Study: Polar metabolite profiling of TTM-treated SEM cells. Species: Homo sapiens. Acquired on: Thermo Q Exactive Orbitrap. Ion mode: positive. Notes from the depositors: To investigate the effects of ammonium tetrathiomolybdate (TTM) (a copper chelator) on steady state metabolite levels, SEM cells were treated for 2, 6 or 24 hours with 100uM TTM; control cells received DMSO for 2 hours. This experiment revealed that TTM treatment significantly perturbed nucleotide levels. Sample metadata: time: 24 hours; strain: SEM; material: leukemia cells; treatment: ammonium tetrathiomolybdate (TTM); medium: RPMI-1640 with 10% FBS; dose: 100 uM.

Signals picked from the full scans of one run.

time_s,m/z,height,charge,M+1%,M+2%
347,436.934,1.2e5,-,-,-
347,384.297,1.2e5,-,-,-
347,152.035,1.1e5,-,-,-
347,291.119,9.5e4,-,-,-
348,286.250,1.3e5,-,-,-
348,183.113,1.1e5,-,-,-
348,294.055,1.1e5,-,-,-
350,281.114,4.7e5,-,-,-
350,283.093,1.2e5,-,-,-
350,379.995,1.0e5,-,-,-
350,154.087,8.8e4,-,-,-
351,102.066,1.8e5,-,-,-
351,134.070,1.6e5,-,-,-
351,131.163,1.5e5,-,-,-
351,498.029,1.3e5,-,-,-
351,336.312,1.2e5,-,-,-
351,368.265,1.0e5,-,-,-
351,226.160,8.4e4,-,-,-
352,173.056,4.6e5,-,-,-
352,166.108,2.2e5,-,-,-
352,231.110,1.9e5,-,-,-
352,160.097,1.5e5,-,-,-
352,233.093,1.2e5,-,-,-
354,452.930,1.9e5,-,-,-
354,260.094,1.5e5,-,-,-
354,172.068,1.5e5,-,-,-
354,561.018,1.5e5,-,-,-
354,107.066,1.4e5,-,-,-
354,292.115,1.3e5,-,-,-
354,846.907,1.2e5,-,-,-
354,277.201,1.1e5,-,-,-
354,177.096,1.1e5,-,-,-
354,319.285,9.3e4,-,-,-
354,191.126,9.0e4,-,-,-
354,213.124,8.4e4,-,-,-
355,109.064,7.3e5,-,-,-
355,278.105,3.8e5,-,-,-
355,157.072,1.3e5,-,-,-
355,449.339,1.2e5,-,-,-
355,126.075,1.1e5,-,-,-
356,180.033,2.2e5,-,-,-
356,199.181,1.4e5,-,-,-
356,384.297,1.3e5,-,-,-
356,120.072,1.1e5,-,-,-
356,376.125,1.1e5,-,-,-
356,448.365,1.0e5,-,-,-
357,155.069,6.1e5,-,-,-
357,158.068,5.7e5,-,-,-
357,203.093,4.1e5,-,-,-
357,120.061,2.7e5,-,-,-
357,468.906,1.1e5,-,-,-
357,180.066,8.9e4,-,-,-
358,133.032,5.4e5,-,-,-
358,203.095,3.9e5,-,-,-
358,137.046,2.2e5,-,-,-
358,134.118,2.0e5,-,-,-
358,140.045,2.0e5,-,-,-
358,203.116,1.9e5,-,-,-
358,104.053,1.5e5,-,-,-
358,149.060,1.0e5,-,-,-
358,277.110,9.4e4,-,-,-
359,203.094,5.1e5,-,-,-
359,204.101,3.7e5,-,-,-
359,277.137,1.9e5,-,-,-
359,182.093,1.7e5,-,-,-
359,268.104,1.5e5,-,-,-
359,285.081,1.0e5,-,-,-
361,247.110,4.6e5,-,-,-
361,120.070,2.5e5,-,-,-
361,100.076,1.4e5,-,-,-
361,263.070,1.3e5,-,-,-
361,336.130,1.2e5,-,-,-
361,98.097,1.2e5,-,-,-
361,80.050,1.0e5,-,-,-
362,229.100,3.7e5,-,-,-
362,242.103,2.2e5,-,-,-
362,155.076,8.8e4,-,-,-
363,237.088,2.8e5,-,-,-
363,318.100,1.2e5,-,-,-
363,184.081,1.2e5,-,-,-
364,120.070,2.7e5,-,-,-
364,440.945,1.2e5,-,-,-
364,468.391,1.1e5,-,-,-
364,594.017,1.0e5,-,-,-
365,349.142,3.1e5,-,-,-
365,307.077,2.3e5,-,-,-
365,182.191,1.4e5,-,-,-
365,274.275,1.2e5,-,-,-
365,912.013,9.9e4,-,-,-
365,348.130,9.4e4,-,-,-
365,102.092,8.5e4,-,-,-
366,576.007,5.3e5,-,-,-
366,236.114,2.8e5,-,-,-
366,172.072,2.6e5,-,-,-
366,103.052,2.2e5,-,-,-
366,218.176,1.9e5,-,-,-
366,378.970,1.9e5,-,-,-
366,330.119,1.2e5,-,-,-
366,354.286,1.1e5,-,-,-
366,394.136,7.7e4,-,-,-
